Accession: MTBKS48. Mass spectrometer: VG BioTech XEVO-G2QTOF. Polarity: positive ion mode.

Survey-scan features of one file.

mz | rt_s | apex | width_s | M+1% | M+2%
361.237 | 726 | 9.2e2 | 11 | - | -
188.958 | 728 | 1.3e3 | 16 | - | -
361.242 | 728 | 8.9e2 | 1 | 22 | -
361.236 | 729 | 8.8e2 | 3 | - | -
407.300 | 730 | 8.9e2 | 3 | - | -
149.931 | 731 | 1.1e3 | 21 | - | -
361.238 | 734 | 1.3e3 | 4 | - | -
279.093 | 736 | 1.3e3 | 8 | - | -
190.957 | 737 | 1.2e3 | 45 | - | -
361.233 | 737 | 8.9e2 | 1 | 26 | -
188.957 | 737 | 1.2e3 | 6 | - | -
361.239 | 737 | 8.6e2 | 1 | - | -
279.091 | 740 | 1.1e3 | 1 | - | -
279.095 | 740 | 1.1e3 | 4 | 31 | -
147.931 | 742 | 1.2e3 | 40 | - | -
361.236 | 743 | 9.9e2 | 8 | - | -
361.240 | 744 | 9.5e2 | 1 | - | -
279.097 | 745 | 9.9e2 | 1 | - | -
407.297 | 746 | 8.9e2 | 2 | - | -
147.931 | 749 | 1.0e3 | 11 | - | -
361.239 | 750 | 8.7e2 | 1 | - | -
196.064 | 750 | 1.1e3 | 17 | - | -
361.235 | 751 | 8.9e2 | 2 | - | -
361.240 | 752 | 9.4e2 | 1 | - | -
361.237 | 753 | 1.0e3 | 4 | - | -
366.375 | 753 | 2.0e3 | 3 | - | -
102.128 | 754 | 2.3e3 | 4 | - | -
232.015 | 755 | 1.8e3 | 4 | - | -
144.983 | 755 | 1.3e4 | 4 | 6 | 49
204.020 | 755 | 9.4e2 | 4 | - | -
234.016 | 755 | 9.4e2 | 3 | - | -
103.956 | 756 | 1.2e3 | 3 | - | -
340.357 | 758 | 1.1e3 | 3 | 26 | -
196.065 | 758 | 9.8e2 | 1 | - | -
406.296 | 761 | 2.9e3 | 7 | - | -
279.094 | 761 | 1.4e3 | 16 | - | -
190.958 | 764 | 9.7e2 | 7 | - | -
399.193 | 765 | 4.4e3 | 4 | - | -
204.020 | 765 | 8.7e2 | 1 | - | -
188.957 | 765 | 1.0e3 | 6 | - | -
103.956 | 765 | 1.4e3 | 2 | - | -
284.912 | 766 | 2.4e3 | 1 | 14 | -
142.991 | 766 | 9.9e3 | 1 | - | -
125.972 | 766 | 2.7e3 | 1 | - | -
143.981 | 766 | 1.8e3 | 1 | - | -
138.979 | 766 | 1.1e3 | 1 | - | -
190.979 | 766 | 9.7e2 | 1 | 23 | -
132.531 | 766 | 9.3e2 | 1 | - | -
145.981 | 766 | 9.2e2 | 0 | - | -
226.013 | 766 | 9.0e2 | 1 | - | -
184.986 | 766 | 5.7e4 | 1 | 8 | 41
111.021 | 766 | 3.9e4 | 1 | - | -
139.988 | 766 | 3.5e4 | 1 | - | -
140.996 | 766 | 2.3e4 | 1 | - | -
112.018 | 766 | 1.8e4 | 1 | - | -
141.984 | 766 | 1.5e4 | 1 | - | -
143.959 | 766 | 1.0e4 | 1 | 5 | 42
90.508 | 766 | 6.8e3 | 1 | - | -
111.522 | 766 | 4.9e3 | 1 | - | -
188.980 | 766 | 3.7e3 | 1 | - | -
99.970 | 766 | 3.4e3 | 1 | - | -
112.519 | 766 | 3.1e3 | 1 | 13 | -
91.506 | 766 | 3.0e3 | 1 | - | -
113.017 | 766 | 2.8e3 | 1 | - | -
98.962 | 766 | 2.3e3 | 1 | - | -
131.533 | 766 | 1.8e3 | 1 | - | -
116.071 | 766 | 1.5e3 | 1 | - | -
234.020 | 766 | 1.5e3 | 1 | - | -
101.965 | 766 | 1.4e3 | 1 | - | -
127.967 | 766 | 1.4e3 | 1 | - | -
165.991 | 766 | 1.2e3 | 1 | - | -
381.080 | 766 | 1.1e3 | 1 | - | -
114.018 | 766 | 1.1e3 | 1 | - | -
130.050 | 766 | 1.0e3 | 2 | - | -
304.894 | 766 | 1.0e3 | 1 | - | -
100.957 | 766 | 9.4e2 | 1 | - | -
182.021 | 766 | 8.6e2 | 1 | - | -
196.065 | 766 | 4.9e3 | 1 | 9 | 6
302.897 | 766 | 1.8e3 | 1 | - | -
365.104 | 766 | 1.3e3 | 1 | - | -
313.906 | 766 | 9.2e2 | 1 | - | -
178.991 | 766 | 2.2e3 | 2 | - | -
354.934 | 766 | 9.4e2 | 1 | - | -
313.910 | 766 | 9.3e2 | 2 | - | -
182.962 | 766 | 3.2e3 | 2 | 19 | -
223.989 | 766 | 5.0e3 | 2 | 22 | -
137.965 | 766 | 1.6e3 | 2 | - | -
291.890 | 767 | 2.0e3 | 2 | - | -
156.991 | 767 | 2.4e3 | 2 | - | -
293.886 | 767 | 1.5e3 | 2 | - | -
250.864 | 767 | 1.1e3 | 1 | - | -
181.989 | 767 | 1.1e3 | 2 | - | -
187.981 | 767 | 8.9e2 | 1 | - | -
195.994 | 767 | 1.3e3 | 5 | - | -
115.965 | 767 | 1.2e3 | 2 | - | -
182.985 | 767 | 3.0e3 | 6 | - | -
158.987 | 767 | 1.0e3 | 2 | 13 | -
178.993 | 770 | 8.6e2 | 1 | - | -
165.983 | 773 | 8.6e2 | 4 | - | -
258.889 | 773 | 2.0e3 | 2 | - | -
